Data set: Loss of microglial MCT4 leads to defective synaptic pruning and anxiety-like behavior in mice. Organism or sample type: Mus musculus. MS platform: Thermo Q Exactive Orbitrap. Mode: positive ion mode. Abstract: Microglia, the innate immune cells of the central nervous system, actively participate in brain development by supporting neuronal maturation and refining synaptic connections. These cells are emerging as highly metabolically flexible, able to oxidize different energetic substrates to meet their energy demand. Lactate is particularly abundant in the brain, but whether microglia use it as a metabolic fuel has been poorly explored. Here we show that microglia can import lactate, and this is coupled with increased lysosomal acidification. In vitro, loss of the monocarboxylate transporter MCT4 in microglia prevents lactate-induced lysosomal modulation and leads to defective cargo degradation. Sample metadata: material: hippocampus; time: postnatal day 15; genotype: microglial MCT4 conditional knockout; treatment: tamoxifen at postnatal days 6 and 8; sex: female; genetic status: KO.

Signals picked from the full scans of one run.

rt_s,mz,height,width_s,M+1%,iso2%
205,519.326,2.0e3,12,-,-
205,87.398,2.0e3,10,-,-
205,769.591,1.8e3,4,-,-
205,763.509,1.8e3,10,-,-
205,69.045,2.3e5,6,-,-
205,467.102,3.0e4,3,32,17
205,90.065,4.2e3,5,-,-
205,87.062,3.6e3,3,-,-
205,122.547,3.2e3,11,-,-
205,370.217,2.8e3,8,-,-
205,860.614,2.6e3,9,-,-
205,171.094,2.0e3,21,-,-
206,81.045,1.4e5,2,-,-
206,113.071,1.1e5,6,-,-
206,114.066,6.1e4,4,-,-
206,100.063,5.9e4,3,-,-
206,85.040,5.6e4,3,-,-
206,99.055,4.9e4,3,-,-
206,140.082,4.6e4,2,-,-
206,95.060,2.2e4,2,-,-
206,72.068,2.1e4,2,-,-
206,71.061,1.2e4,3,-,-
206,85.076,1.1e4,3,-,-
206,98.071,9.9e3,3,-,-
206,97.076,9.9e3,4,-,-
206,120.056,6.6e3,2,-,-
206,148.087,5.1e3,3,-,-
206,136.048,4.4e3,8,-,-
206,919.546,3.2e3,6,-,-
206,202.159,2.8e3,17,-,-
206,787.509,2.7e3,17,-,-
206,299.111,2.5e3,9,-,-
206,876.570,2.5e3,13,-,-
206,808.487,2.2e3,7,-,-
206,744.495,2.1e3,9,-,-
206,826.536,2.0e3,12,-,-
207,84.064,6.4e4,2,-,-
207,176.092,5.2e3,9,-,-
207,155.155,4.0e3,7,-,-
207,611.185,2.4e3,11,-,-
207,228.233,2.0e3,16,-,-
207,104.107,1.3e5,5,-,-
207,80.948,7.6e4,4,-,-
207,79.990,3.3e4,5,-,-
207,118.086,3.2e4,2,-,-
207,122.925,3.1e4,5,-,-
207,185.115,1.1e4,28,-,-
207,106.951,9.9e3,5,-,-
207,294.939,6.5e3,7,-,-
207,123.972,5.0e3,11,-,-
207,256.152,4.4e3,9,-,-
207,358.835,4.0e3,13,-,-
207,132.987,3.7e3,7,-,-
207,381.352,3.4e3,4,-,-
207,284.332,3.2e3,25,-,-
207,457.277,2.5e3,7,-,-
207,162.128,2.4e3,10,-,-
207,139.087,1.9e3,24,-,-
208,153.139,2.4e5,7,-,-
208,772.526,1.2e4,6,-,-
208,822.524,7.8e3,7,-,-
208,518.322,6.9e3,9,-,-
208,797.530,6.5e3,9,-,-
208,831.572,5.1e3,8,-,-
208,87.062,4.4e3,6,-,-
208,198.128,2.5e3,4,-,-
208,834.501,2.5e3,4,-,-
208,773.082,2.3e3,4,-,-
208,837.522,2.2e3,7,-,-
208,92.508,2.0e3,9,-,-
208,758.223,2.0e3,4,-,-
208,756.046,1.9e3,3,-,-
208,90.977,1.6e5,2,2,-
208,226.952,5.2e4,7,4,-
208,788.522,1.0e4,10,63,-
208,818.569,5.0e3,4,-,-
208,362.927,4.7e3,4,-,-
208,809.084,4.5e3,4,-,-
208,857.587,4.5e3,13,-,-
208,288.290,3.1e3,10,-,-
208,795.069,2.9e3,12,-,-
208,284.910,2.9e3,6,-,-
208,818.508,2.7e3,16,-,-
208,824.538,2.3e3,6,-,-
208,703.576,2.3e3,7,-,-
208,793.497,1.9e3,11,-,-
209,158.964,5.7e4,13,-,-
209,105.039,8.6e3,8,-,-
209,88.112,7.2e3,5,-,-
209,189.962,2.0e3,5,-,-
209,90.977,1.9e5,9,1,-
209,84.045,6.3e4,5,-,-
209,171.100,4.9e4,60,7,-
209,86.097,3.2e4,4,-,-
209,770.511,1.9e4,10,51,-
209,850.555,1.7e4,9,-,-
209,372.233,1.4e4,6,27,-
209,213.147,1.3e4,10,-,-
209,769.054,6.1e3,10,-,-
209,342.337,5.9e3,4,-,-
209,786.507,5.8e3,14,-,-
209,812.524,5.8e3,5,67,-
209,729.525,5.5e3,8,-,-
209,840.525,5.1e3,10,-,-
209,810.504,4.8e3,6,57,-
209,121.966,3.7e3,17,-,-
209,90.065,3.2e3,3,-,-
209,179.064,3.1e3,18,-,-
209,820.525,3.1e3,13,-,-
209,610.185,3.0e3,5,-,-
209,842.525,2.7e3,7,-,-
209,170.089,2.7e3,4,-,-
209,120.081,2.7e3,5,-,-
209,252.175,2.7e3,5,-,-
209,233.105,2.6e3,8,-,-
209,368.353,2.5e3,3,-,-
209,752.549,2.1e3,12,-,-
209,594.745,2.0e3,5,-,-
210,103.955,9.5e4,9,-,-
210,74.071,5.0e4,3,-,-
210,105.954,3.4e4,3,-,-
210,136.112,2.2e4,9,-,-
210,274.873,1.2e4,5,-,-
210,796.528,1.1e4,5,-,-
210,799.545,1.0e4,5,-,-
210,84.058,9.7e3,7,-,-
210,146.975,9.5e3,7,-,-
210,359.241,7.9e3,5,-,-
210,84.619,7.3e3,6,-,-
210,290.847,7.3e3,2,-,-
210,795.575,6.9e3,7,-,-
210,206.886,6.7e3,4,-,-
210,550.629,5.9e3,5,-,-
210,758.063,5.5e3,5,53,-
210,105.111,5.3e3,4,-,-
210,782.062,4.1e3,7,-,-
210,354.286,4.1e3,9,-,-
210,747.513,4.0e3,5,-,-
210,858.596,3.5e3,10,-,-
210,816.547,3.5e3,7,-,-
210,866.530,3.1e3,7,-,-
210,510.784,3.1e3,7,-,-
210,721.578,2.7e3,8,-,-
210,442.797,2.6e3,2,-,-
210,768.494,2.6e3,5,-,-
210,151.123,2.5e3,9,-,-
210,526.758,2.4e3,3,-,-
210,825.560,2.3e3,6,-,-
210,178.123,2.3e3,7,-,-
210,790.623,2.3e3,4,-,-
210,769.591,2.2e3,3,-,-
210,882.502,2.1e3,4,-,-
210,548.275,1.9e3,8,-,-
210,114.066,7.6e4,4,-,-
210,146.987,7.2e3,6,-,-
210,105.047,6.3e3,4,-,-
210,93.057,4.0e3,13,-,-
210,174.938,2.4e3,6,-,-
210,823.528,2.4e3,7,-,-
210,901.575,2.3e3,7,-,-
210,397.326,2.3e3,5,-,-
210,406.330,2.3e3,20,-,-
210,125.084,2.2e3,9,-,-
210,113.107,2.2e3,15,-,-
211,770.061,4.5e3,9,-,-
211,342.861,3.0e3,16,-,-
212,292.846,2.6e3,8,-,-
213,84.057,9.7e3,3,-,-
214,145.986,1.3e5,10,3,-
214,393.298,6.9e4,2,21,-
214,409.272,1.0e4,2,-,-
214,371.316,9.4e3,2,-,-
214,848.557,6.7e3,4,-,-
214,144.991,6.3e3,5,-,-
214,882.502,3.2e3,5,-,-
214,442.797,2.3e3,2,-,-
214,744.553,2.2e3,9,-,-
214,176.056,2.1e3,4,-,-
214,132.035,1.9e3,4,-,-
214,170.097,3.1e5,5,-,-
214,153.139,2.2e5,4,-,-
214,105.954,4.2e4,4,-,-
214,74.097,3.8e4,13,-,-
214,86.097,2.2e4,4,-,-
214,144.978,1.9e4,7,-,-
214,344.201,1.3e4,8,27,-
214,88.112,6.0e3,3,-,-
214,154.136,2.2e3,16,-,-
215,340.358,2.4e3,3,-,-
215,148.087,1.8e3,3,-,-
215,80.948,5.3e4,2,-,-
215,84.045,5.2e4,4,8,-
215,366.374,1.0e4,3,-,-
215,84.057,9.3e3,2,-,-
215,105.046,5.2e3,11,-,-
215,120.102,2.9e3,4,-,-
217,69.046,3.6e3,16,-,-
217,401.342,8.5e3,3,-,-
217,84.619,5.9e3,3,-,-
217,758.223,2.3e3,9,-,-
